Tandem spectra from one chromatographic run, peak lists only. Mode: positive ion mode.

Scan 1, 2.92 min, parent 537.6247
Mass, Rel. Int. [%]
486.2666, 3
472.0737, 6
471.0722, 20
455.0636, 3
454.0647, 20
453.0621, 63
440.2543, 2
300.0400, 7
294.2178, 3
283.0335, 6
282.0303, 49
264.0205, 18
256.0511, 3
246.0091, 9
236.0411, 5
219.1507, 2
209.0661, 6
208.0633, 43
191.0558, 3
190.0526, 32
163.0613, 11
162.0580, 100
120.0844, 2

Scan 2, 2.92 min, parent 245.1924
Mass, Rel. Int. [%]
238.0405, 18
236.0251, 8
228.0556, 10
226.0418, 2
220.0311, 15
218.0156, 6
210.0463, 15
208.0320, 4
202.0202, 13
200.0039, 3
192.0359, 10
190.0196, 3
188.0370, 4
184.0102, 3
174.0257, 6
163.0630, 4
162.0578, 100
155.1216, 4
148.0433, 3
144.0483, 14
136.0796, 3
134.0635, 9
116.0526, 9
91.0590, 2
86.1005, 24

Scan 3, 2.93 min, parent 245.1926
Mass, Rel. Int. [%]
238.0407, 19
236.0256, 8
228.0557, 11
224.0272, 2
220.0293, 16
218.0158, 5
210.0461, 19
209.0974, 3
208.0306, 5
202.0199, 11
200.0046, 2
192.0359, 11
190.0216, 5
188.0386, 4
184.0100, 4
180.0681, 3
174.0254, 6
172.0102, 3
163.0606, 4
162.0580, 100
160.0452, 3
155.1217, 5
148.0434, 2
144.0481, 17
136.0784, 5
134.0635, 10
132.1038, 2
129.1058, 2
123.1197, 3
120.0846, 3
116.0535, 11
86.1010, 45
84.0857, 4
69.0750, 3

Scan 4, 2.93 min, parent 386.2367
Mass, Rel. Int. [%]
384.2519, 4
384.2139, 14
342.2387, 10
341.2283, 14
340.2255, 65
339.2070, 3
338.2101, 10
282.0307, 4
264.0159, 5
256.0470, 3
229.1579, 3
213.1494, 4
203.1019, 3
187.1487, 3
175.1228, 4
170.0616, 4
162.0593, 11
157.0798, 4
156.0797, 54
152.0753, 3
147.1155, 3
142.0877, 3
136.0790, 5
130.0914, 6
130.0618, 3
129.1042, 5
120.0856, 4
116.0743, 3
112.0916, 4
111.0770, 6
110.0748, 100
95.0633, 6
93.0494, 5
86.1001, 10
84.0852, 6
83.0664, 4

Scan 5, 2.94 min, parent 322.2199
Mass, Rel. Int. [%]
320.1993, 10
305.1903, 5
304.2011, 5
282.0317, 7
281.2065, 7
280.2032, 33
279.2286, 15
278.2242, 96
278.1358, 12
277.2130, 4
276.2097, 32
260.2143, 6
236.2124, 8
236.1875, 6
235.1823, 53
234.1996, 12
233.1685, 6
219.1891, 7
217.1728, 4
206.1187, 7
164.1368, 4
162.0568, 18
152.1295, 11
151.1262, 100
148.1040, 3
146.0620, 5
144.0825, 3
130.0903, 5
129.1064, 5
128.1093, 4
120.0846, 3
110.0743, 6
107.0522, 6
86.1007, 5
84.0852, 6
72.0862, 3

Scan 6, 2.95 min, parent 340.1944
Mass, Rel. Int. [%]
323.1791, 3
322.1787, 21
304.1682, 3
295.0964, 7
282.0275, 4
278.1498, 6
264.0193, 5
256.0502, 4
235.1286, 4
234.1247, 3
220.0314, 3
187.0370, 3
181.1012, 5
176.0594, 3
164.0743, 5
163.0891, 6
162.0582, 17
156.0777, 3
148.0621, 8
147.0925, 5
147.0587, 100
145.0785, 5
141.1045, 3
136.0782, 7
133.0826, 3
132.1053, 5
129.1064, 3
121.0793, 27
120.0844, 6
120.0492, 3
119.0640, 6
116.0753, 3
110.0747, 9
94.0688, 3
86.1015, 10
84.0859, 5

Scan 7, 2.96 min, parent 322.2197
Mass, Rel. Int. [%]
320.1977, 8
304.2032, 4
303.1288, 7
285.1194, 5
282.0296, 4
281.2067, 8
280.2029, 34
279.2270, 14
278.2244, 100
278.1336, 21
277.1305, 6
276.2076, 23
260.2156, 5
260.1222, 8
236.2139, 7
236.1870, 6
235.1821, 41
234.1994, 17
233.1665, 3
232.0825, 7
231.0779, 4
219.1875, 8
217.1721, 4
175.1243, 3
164.1323, 3
162.0585, 11
152.1294, 10
151.1258, 100
151.0622, 4
150.1174, 4
150.0565, 3
136.0794, 3
120.0852, 4
110.0751, 5
86.1003, 7
84.0862, 5

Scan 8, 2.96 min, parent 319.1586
Mass, Rel. Int. [%]
303.1307, 3
302.1269, 33
284.1162, 18
282.0279, 2
280.2039, 7
278.2242, 16
278.1346, 13
277.1317, 100
276.2080, 5
260.1222, 5
259.1207, 37
257.1055, 3
242.0906, 2
235.1827, 10
234.1995, 2
233.1417, 8
232.0827, 3
231.0785, 29
230.0927, 3
203.0834, 3
202.0984, 3
187.0894, 4
176.0741, 2
162.0588, 3
151.1265, 16
151.0650, 5
150.0597, 6
140.0855, 4
134.0651, 2
132.0481, 7
127.0776, 2
113.0742, 3
110.0738, 3
86.1007, 2
84.0859, 3

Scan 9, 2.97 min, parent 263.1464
Mass, Rel. Int. [%]
247.0750, 3
221.0589, 5
210.0485, 2
203.0462, 2
177.0579, 21
170.0628, 4
149.0631, 6
145.0316, 18
121.0869, 8
120.0843, 100
117.0366, 3
116.0746, 24
110.0731, 2
104.0581, 2
103.0580, 9
93.0736, 2
91.0593, 2
84.0860, 3
72.0863, 4
70.0709, 5

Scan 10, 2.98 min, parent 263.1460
Mass, Rel. Int. [%]
221.0594, 3
177.0593, 5
145.0316, 6
121.0875, 8
120.0846, 100
116.0743, 19
103.0582, 10
93.0730, 2
72.0854, 4
70.0705, 7

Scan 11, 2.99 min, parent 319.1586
Mass, Rel. Int. [%]
303.1293, 4
302.1266, 31
284.1163, 16
278.2260, 3
278.1344, 12
277.1314, 100
260.1224, 5
259.1212, 35
257.1035, 3
233.1419, 8
233.0946, 2
232.0816, 3
231.0790, 30
230.0941, 4
187.0896, 4
176.0735, 3
151.1266, 3
151.0652, 4
150.0574, 5
140.0843, 4
134.0641, 3
132.0478, 7
127.0774, 3
126.0685, 2
113.0742, 2
111.0596, 2

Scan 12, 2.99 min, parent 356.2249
Mass, Rel. Int. [%]
356.2202, 100
354.1971, 7
338.2037, 4
312.2300, 5
311.2122, 7
310.2135, 49
308.1992, 7
292.1931, 4
282.0327, 11
264.0237, 5
243.1357, 8
215.1449, 5
199.1095, 9
197.1314, 11
195.0917, 4
183.1146, 13
182.1273, 4
182.0830, 6
162.0577, 15
156.0806, 57
147.1158, 5
146.0630, 6
132.1075, 5
130.0889, 8
129.1060, 16
122.0751, 4
120.0847, 9
116.0741, 8
111.0608, 4
110.0749, 82
95.0648, 8
86.1016, 12
84.0847, 10
84.0483, 8
83.0652, 10
70.0701, 13

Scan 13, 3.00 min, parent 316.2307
Mass, Rel. Int. [%]
302.1266, 29
284.1174, 20
282.0329, 3
278.1348, 4
277.1313, 100
259.1219, 45
257.1057, 6
242.0940, 6
233.1430, 8
233.0944, 3
231.0786, 33
230.0961, 4
202.1002, 3
187.0898, 6
176.0757, 3
173.1297, 3
171.1514, 6
162.0577, 6
159.1163, 3
157.0980, 3
151.0640, 6
150.0574, 10
147.1148, 3
140.0850, 5
134.0643, 3
132.0468, 11
129.1047, 4
120.0836, 3
116.0740, 5
113.0743, 3
111.0584, 4
110.0725, 6
86.1008, 8
84.0861, 5
72.0860, 9
70.0703, 3

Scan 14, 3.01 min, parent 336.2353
Mass, Rel. Int. [%]
334.2119, 12
320.2048, 8
319.2028, 38
303.1485, 3
292.2013, 3
290.2225, 8
282.0291, 5
279.1346, 6
235.1267, 4
234.1257, 26
207.1229, 8
206.1205, 100
188.1772, 5
187.1100, 3
175.1212, 4
171.1514, 7
162.0593, 7
156.0788, 3
149.0626, 8
147.1163, 4
147.0505, 4
146.0608, 4
143.1215, 10
136.0778, 4
130.0883, 4
130.0679, 4
129.1058, 4
120.0842, 8
114.0949, 7
110.0752, 8
108.0556, 4
107.0529, 28
100.0796, 6
86.1009, 8
84.0851, 10
72.0872, 3

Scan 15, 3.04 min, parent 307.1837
Mass, Rel. Int. [%]
305.1597, 13
292.1641, 10
264.2113, 18
221.1679, 12
221.0445, 19
203.0345, 26
188.0743, 11
182.0981, 11
175.1231, 19
175.0434, 8
170.0986, 45
162.0567, 19
158.0937, 12
156.0813, 13
155.0794, 9
150.0618, 9
147.1170, 13
146.0637, 17
146.0298, 24
137.1117, 8
137.0621, 34
136.1164, 9
136.0786, 10
130.0893, 10
130.0678, 19
129.1056, 13
128.0735, 26
120.0862, 22
116.0757, 11
112.0910, 78
110.0741, 25
107.0542, 9
100.0248, 9
86.1012, 23
84.0851, 26
70.0706, 100

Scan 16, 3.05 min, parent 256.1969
Mass, Rel. Int. [%]
239.1858, 11
238.1823, 100
237.1052, 2
225.0592, 3
221.1751, 6
220.1719, 69
212.0549, 4
199.0795, 2
198.1498, 2
192.1780, 5
180.1408, 3
132.0464, 3
124.1162, 3
122.1017, 4
120.0841, 5
112.1160, 2
110.0989, 3
110.0736, 3
108.0840, 5
96.0859, 6
95.0906, 3
94.0693, 2
93.0745, 2
91.0600, 2
86.1005, 2
84.0855, 3
82.0692, 3

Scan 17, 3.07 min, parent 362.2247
Mass, Rel. Int. [%]
348.1300, 3
288.1825, 7
285.1337, 6
267.1256, 8
241.1417, 4
240.1342, 9
239.1300, 88
229.1094, 11
201.1179, 12
185.0833, 4
183.1047, 24
166.0976, 9
165.0941, 100
156.1093, 4
155.1103, 29
147.0837, 9
144.1054, 21
141.0949, 4
140.0827, 3
139.0783, 32
138.1021, 6
137.0994, 75
127.0789, 6
121.1049, 3
120.0852, 3
113.0639, 3
109.1055, 26
96.0932, 6
95.0897, 67
95.0525, 3
93.0738, 5
86.1012, 4
86.0356, 3
85.0330, 58
84.0855, 4
81.0755, 3

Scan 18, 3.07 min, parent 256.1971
Mass, Rel. Int. [%]
244.1093, 3
239.1866, 12
238.1828, 100
236.1677, 3
225.0553, 5
221.1754, 8
220.1725, 57
218.1576, 2
212.0571, 3
202.1608, 2
192.1765, 3
132.0487, 4
124.1154, 3
123.1075, 4
123.0469, 2
122.0996, 5
120.0844, 4
112.1170, 3
110.0994, 2
110.0771, 2
109.0902, 2
108.0851, 6
107.0893, 3
105.0613, 3
96.0851, 4
95.0765, 2
94.0688, 4
93.0736, 2
84.0855, 4
79.0591, 2

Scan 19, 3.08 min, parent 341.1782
Mass, Rel. Int. [%]
341.1733, 63
298.1475, 10
297.1461, 86
295.1681, 4
252.1430, 4
251.1411, 20
227.1073, 3
197.1306, 3
175.1242, 5
170.1201, 12
167.0567, 9
166.0530, 95
162.0586, 8
156.0800, 4
148.0434, 9
138.0581, 45
136.0787, 7
130.0897, 6
129.1060, 7
127.0610, 3
126.0587, 56
124.0802, 3
124.0432, 7
122.0633, 34
120.0847, 9
120.0500, 5
116.0731, 4
112.0798, 4
110.0750, 11
109.0535, 9
108.0479, 100
102.0602, 5
86.1009, 23
84.0857, 7
84.0490, 3
70.0711, 3

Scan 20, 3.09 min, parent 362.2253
Mass, Rel. Int. [%]
288.1828, 8
285.1353, 7
267.1234, 8
241.1452, 3
240.1336, 10
239.1301, 88
229.1086, 14
201.1156, 11
197.0839, 5
185.0831, 7
183.1046, 23
166.0963, 12
165.0943, 100
155.1096, 32
147.0834, 9
144.1052, 26
141.0944, 6
140.0820, 3
139.0786, 39
138.1020, 7
137.0995, 85
127.0788, 8
123.0838, 5
121.1037, 4
120.0841, 3
119.0897, 4
113.0640, 5
109.1050, 30
96.0933, 6
95.0896, 78
95.0544, 3
93.0740, 3
86.0377, 5
85.0331, 80
84.0848, 4
81.0743, 4

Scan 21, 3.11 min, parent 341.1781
Mass, Rel. Int. [%]
323.1505, 5
322.1416, 11
298.1443, 8
297.1463, 70
296.1641, 7
278.1505, 5
251.1404, 24
197.1313, 8
188.0825, 8
175.1227, 10
170.1195, 9
169.1363, 5
167.0544, 6
166.0529, 71
162.1069, 6
162.0582, 23
148.0418, 7
139.0613, 7
138.0584, 38
136.0795, 12
130.0907, 11
129.1057, 19
126.0926, 5
126.0583, 52
124.0425, 6
123.0696, 6
122.0634, 29
120.0842, 7
116.0743, 6
110.0743, 12
109.0542, 6
108.0485, 100
102.0584, 10
86.1010, 18
84.0842, 11
70.0704, 5

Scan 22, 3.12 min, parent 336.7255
Mass, Rel. Int. [%]
334.2138, 16
322.1415, 29
296.1619, 14
289.2044, 18
278.1526, 13
276.1600, 21
258.1476, 36
234.1234, 10
206.1212, 15
201.1245, 10
188.0828, 31
185.1685, 14
185.1310, 26
173.1315, 9
167.0730, 23
166.0522, 9
163.1269, 11
162.1058, 18
157.1361, 61
157.1120, 12
152.0752, 12
147.1154, 32
146.0623, 16
143.1195, 9
136.0788, 16
130.0898, 28
129.1059, 42
120.0836, 43
112.0900, 51
110.0756, 26
108.0492, 12
87.1039, 11
86.1007, 100
84.0850, 29
72.0843, 14
70.0699, 67

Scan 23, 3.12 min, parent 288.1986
Mass, Rel. Int. [%]
286.1082, 7
272.0958, 11
226.0912, 8
216.1045, 39
210.0939, 13
189.1254, 17
184.1337, 7
183.1013, 8
182.0998, 10
180.0858, 26
171.1027, 22
170.0996, 100
169.0849, 8
168.0825, 16
166.0512, 7
163.0428, 10
159.0941, 9
157.0999, 9
156.0813, 12
155.0766, 8
146.0624, 11
143.1211, 29
136.0803, 8
134.0621, 9
132.1051, 30
130.1274, 12
130.0718, 7
129.1057, 22
129.0719, 9
120.0832, 10
112.0895, 7
110.0751, 20
86.1011, 39
84.0844, 13
72.0859, 28
70.0717, 13

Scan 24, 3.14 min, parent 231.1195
Mass, Rel. Int. [%]
229.1047, 8
220.0312, 9
203.0853, 4
196.0782, 4
188.0732, 3
185.0279, 3
184.0966, 10
183.0948, 100
182.0845, 3
173.1391, 3
170.0951, 3
170.0623, 4
169.0859, 5
168.0843, 13
159.1016, 4
158.0997, 46
157.0900, 4
156.0836, 5
154.0691, 6
146.0639, 28
144.0811, 5
143.0764, 17
143.0556, 3
142.0678, 7
132.0832, 3
130.0904, 3
130.0690, 13
120.0832, 5
118.0677, 5
117.0650, 3
115.0566, 6
110.0741, 3
105.0760, 4
93.0742, 3
86.0972, 3
84.0863, 7

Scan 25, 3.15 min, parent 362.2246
Mass, Rel. Int. [%]
317.2194, 10
316.2148, 37
305.1603, 5
240.1352, 9
239.1305, 51
229.1128, 9
216.0924, 10
201.1143, 6
197.1318, 5
183.1072, 15
177.0586, 7
166.0978, 5
165.0944, 47
156.1083, 9
155.1104, 24
147.1156, 8
144.1058, 17
139.0794, 16
138.1004, 5
137.0990, 47
136.0810, 7
130.0901, 7
127.0792, 7
120.0854, 8
110.1069, 7
110.0756, 8
109.1052, 100
95.0891, 32
93.0747, 6
91.0603, 5
86.1015, 12
85.0327, 52
84.0850, 10
84.0477, 6
70.0698, 7
67.0599, 5

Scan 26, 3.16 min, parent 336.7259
Mass, Rel. Int. [%]
335.2101, 15
334.2132, 27
322.1417, 22
292.2416, 8
290.2085, 16
289.2043, 100
276.1571, 10
274.1927, 22
258.1494, 13
240.1379, 7
234.1268, 18
192.1077, 6
188.1062, 8
188.0830, 17
185.1705, 7
185.1299, 9
175.1241, 8
173.0999, 10
165.1418, 6
163.1255, 14
162.1060, 10
157.1373, 39
147.1164, 19
146.0995, 7
146.0649, 13
144.1048, 7
130.0895, 20
129.1058, 21
123.0476, 7
120.0843, 20
112.0905, 16
110.0742, 9
86.1011, 57
84.0859, 22
72.0852, 9
70.0703, 21

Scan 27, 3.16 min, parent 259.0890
Mass, Rel. Int. [%]
257.1957, 7
241.0707, 6
239.1840, 4
234.1258, 14
233.0755, 8
232.0731, 100
225.0554, 4
221.1724, 5
216.0789, 14
215.1259, 3
215.0640, 14
214.0632, 84
206.0943, 6
203.0733, 5
202.0155, 4
189.0878, 10
188.0848, 98
170.0738, 27
159.0947, 4
158.0752, 8
150.0576, 6
146.0632, 16
144.0833, 3
133.0803, 7
131.0636, 8
130.0692, 8
128.0531, 8
120.0847, 91
116.0744, 18
116.0543, 7
110.0761, 11
103.0576, 11
91.0591, 10
84.0864, 4
72.0868, 4
70.0696, 5

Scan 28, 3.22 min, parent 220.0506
Mass, Rel. Int. [%]
205.9971, 3
204.0341, 7
203.0198, 4
202.0200, 29
192.0105, 3
186.0269, 6
184.0100, 14
174.0242, 9
160.0811, 3
156.0601, 4
147.0680, 13
146.0629, 100
132.0476, 10
130.0696, 5
129.0488, 5
128.0521, 50
121.0672, 6
120.0844, 7
118.0698, 7
107.0526, 29
84.0850, 5

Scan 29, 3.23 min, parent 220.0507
Mass, Rel. Int. [%]
217.9914, 4
210.0514, 4
204.0369, 15
203.0238, 5
202.0194, 33
192.0344, 6
186.0247, 5
184.0085, 15
176.0438, 3
174.0243, 11
160.0828, 4
156.0635, 5
147.0654, 10
146.0629, 100
132.0851, 3
132.0479, 12
130.0676, 7
129.0545, 5
128.0531, 41
121.0697, 9
120.0841, 7
118.0682, 18
117.0597, 3
108.0558, 3
107.0528, 18
105.0466, 5
103.0576, 3
97.9714, 3
91.0570, 5
84.0843, 7

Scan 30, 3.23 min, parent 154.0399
Mass, Rel. Int. [%]
146.0620, 30
144.0472, 6
134.0251, 6
133.0530, 10
132.0484, 28
131.0743, 5
130.0665, 18
129.0606, 100
128.0525, 55
118.0659, 5
102.0507, 8
91.0580, 6

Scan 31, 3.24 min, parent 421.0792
Mass, Rel. Int. [%]
326.2122, 7
284.0450, 16
275.2139, 8
267.0406, 15
266.0352, 100
248.0253, 63
240.0563, 17
238.0419, 15
231.0196, 7
230.0160, 28
222.0469, 13
220.0288, 9
207.1135, 8
204.0360, 12
202.0187, 11
201.1252, 9
192.0690, 8
186.0235, 10
175.1225, 12
164.0449, 24
163.0429, 30
159.0925, 8
150.0628, 10
149.0640, 18
147.1166, 11
146.0649, 25
137.0633, 8
136.0787, 23
130.0875, 8
130.0555, 7
129.1060, 11
120.0843, 22
110.0763, 11
86.1019, 25
84.0852, 14
70.0710, 13

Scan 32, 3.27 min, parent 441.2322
Mass, Rel. Int. [%]
405.2032, 16
387.1930, 9
358.1825, 6
357.1831, 37
291.1735, 10
282.1298, 5
279.1739, 8
266.0363, 5
264.1261, 17
252.1346, 6
251.1279, 90
246.1154, 10
244.1661, 5
233.1190, 9
230.1192, 6
229.1546, 8
215.0538, 10
214.0497, 100
212.1296, 6
210.1145, 5
202.0873, 6
201.1232, 8
198.0936, 14
185.0950, 5
177.0601, 5
146.0617, 10
144.1054, 5
136.0781, 13
133.1036, 5
132.0858, 9
130.0890, 5
129.1059, 7
120.0839, 40
110.0750, 13
86.0997, 8
70.0709, 5

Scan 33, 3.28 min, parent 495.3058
Mass, Rel. Int. [%]
479.2735, 14
478.2703, 45
468.2775, 5
467.2733, 34
466.2708, 100
453.2590, 10
452.2554, 33
438.2391, 5
423.2242, 4
422.2150, 11
421.2127, 37
407.2324, 4
369.1825, 6
368.1878, 7
367.2019, 4
351.1792, 5
350.1767, 15
324.1600, 7
271.0982, 9
253.0875, 11
229.2046, 8
226.0963, 4
225.0931, 24
213.0930, 7
212.1777, 4
171.1512, 6
169.1366, 4
156.1242, 4
155.1209, 35
129.1419, 15
113.0743, 3
112.1156, 23
110.1000, 3
100.0797, 12
98.1004, 5
84.0855, 7

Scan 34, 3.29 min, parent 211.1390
Mass, Rel. Int. [%]
202.0181, 7
184.0090, 10
175.1143, 6
155.0741, 13
152.1185, 5
151.1140, 33
149.0986, 10
147.1205, 18
147.0842, 6
146.0635, 43
137.0634, 9
133.1047, 100
132.0452, 5
131.0883, 6
128.0533, 22
123.1219, 9
123.0873, 6
119.0873, 13
119.0665, 5
115.0571, 5
113.0620, 7
109.1035, 13
109.0676, 44
107.0887, 7
107.0527, 10
105.0735, 52
105.0510, 10
103.0590, 5
95.0903, 11
95.0538, 27
93.0735, 20
91.0583, 32
84.9640, 12
81.0745, 20
79.0578, 15
71.0563, 9

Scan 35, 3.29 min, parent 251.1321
Mass, Rel. Int. [%]
240.0541, 9
238.0379, 20
227.1014, 12
226.0970, 96
225.0931, 100
222.0446, 8
220.0297, 15
211.0720, 18
210.0696, 17
207.0821, 13
206.1203, 11
202.0202, 13
183.0813, 8
178.0809, 8
177.0233, 9
156.1244, 22
155.1204, 65
146.0635, 12
133.1042, 11
132.0562, 11
131.0532, 20
129.1421, 9
120.0844, 12
120.0601, 20
119.0526, 11
113.1205, 12
113.0746, 19
112.1154, 40
110.0755, 8
108.0559, 9
107.0527, 66
105.0714, 14
104.0659, 10
103.0578, 16
91.0586, 27
84.0851, 29

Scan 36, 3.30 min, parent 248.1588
Mass, Rel. Int. [%]
238.0413, 2
229.2046, 4
226.0966, 14
225.0934, 100
212.1776, 2
211.0766, 5
210.0696, 13
207.0827, 7
197.1297, 3
197.0985, 5
197.0612, 2
182.0748, 7
181.0680, 4
179.0885, 6
178.0799, 3
163.0406, 3
156.1236, 6
155.1210, 56
154.0803, 3
153.1051, 2
133.1044, 4
131.0524, 12
129.1416, 5
120.0597, 8
119.0531, 6
113.0746, 12
112.1154, 24
107.0526, 14
105.0733, 3
105.0472, 2
104.0655, 6
103.0576, 6
101.0742, 2
91.0585, 9
84.0854, 14

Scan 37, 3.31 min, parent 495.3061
Mass, Rel. Int. [%]
479.2740, 16
478.2718, 45
468.2773, 5
467.2747, 36
466.2715, 100
453.2586, 11
452.2562, 30
438.2405, 6
423.2253, 4
422.2169, 11
421.2140, 39
407.2353, 3
369.1854, 6
368.1885, 7
367.2030, 4
351.1798, 5
350.1766, 17
324.1611, 8
271.0984, 10
253.0886, 12
229.2047, 10
226.0967, 4
225.0938, 28
213.0939, 8
212.1778, 4
171.1523, 6
169.1365, 5
156.1246, 4
155.1215, 37
129.1422, 16
113.0749, 4
112.1160, 24
110.1004, 3
100.0798, 13
98.1006, 6
84.0854, 8

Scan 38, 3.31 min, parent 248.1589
Mass, Rel. Int. [%]
229.2052, 4
226.0966, 12
225.0937, 100
212.1783, 3
211.0755, 5
210.0703, 15
207.0829, 6
197.0994, 5
197.0619, 2
182.0753, 7
181.0673, 3
179.0884, 6
178.0798, 4
163.0420, 3
156.1249, 4
155.1214, 61
154.0813, 3
141.0733, 2
135.0477, 2
131.0528, 10
129.1430, 5
120.0605, 8
119.0527, 7
113.0749, 10
112.1159, 21
110.1005, 3
107.0533, 13
105.0469, 2
104.0651, 4
103.0584, 6
91.0582, 9
84.0854, 13

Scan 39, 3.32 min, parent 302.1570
Mass, Rel. Int. [%]
285.1249, 5
257.1301, 2
240.1030, 2
231.1222, 5
171.0788, 3
170.0625, 11
160.0987, 13
159.0951, 100
146.0638, 3
144.1412, 2
144.0849, 10
143.1218, 6
142.0684, 6
133.0855, 3
132.0843, 38
130.0686, 12
125.0747, 3
120.0838, 5
118.0683, 3
117.0606, 3
116.0741, 6
114.0579, 7
110.0743, 3
86.1009, 6
84.0861, 4
70.0710, 3

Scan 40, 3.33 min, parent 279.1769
Mass, Rel. Int. [%]
266.0390, 3
262.1396, 3
238.0407, 4
236.0530, 3
235.1529, 3
210.0514, 3
203.0807, 3
191.0737, 23
185.1313, 3
178.0762, 3
175.1196, 4
173.0667, 3
170.0634, 3
167.1099, 9
167.0877, 4
166.0887, 18
163.0793, 10
159.0852, 3
149.0674, 4
146.0639, 5
143.0894, 3
142.0698, 3
136.0789, 4
132.0868, 3
130.0681, 9
129.1050, 3
121.0875, 12
121.0714, 3
120.0838, 99
107.0526, 6
103.0596, 10
87.1038, 5
86.1007, 100
84.0847, 11
70.0687, 3
69.0743, 7

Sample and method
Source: Mus musculus
Instrument: impact
Time: day 3 post-infection
Health: Chagas disease (infected)
Treatment: Trypanosoma cruzi infection (CL+Luc)
Method: LC-MS C18 positive ESI, maXis Impact
Latitude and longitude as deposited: 32.84 N, 117.26 W
Material: feces
Extract: 50% methanol
Infection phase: post
Accession: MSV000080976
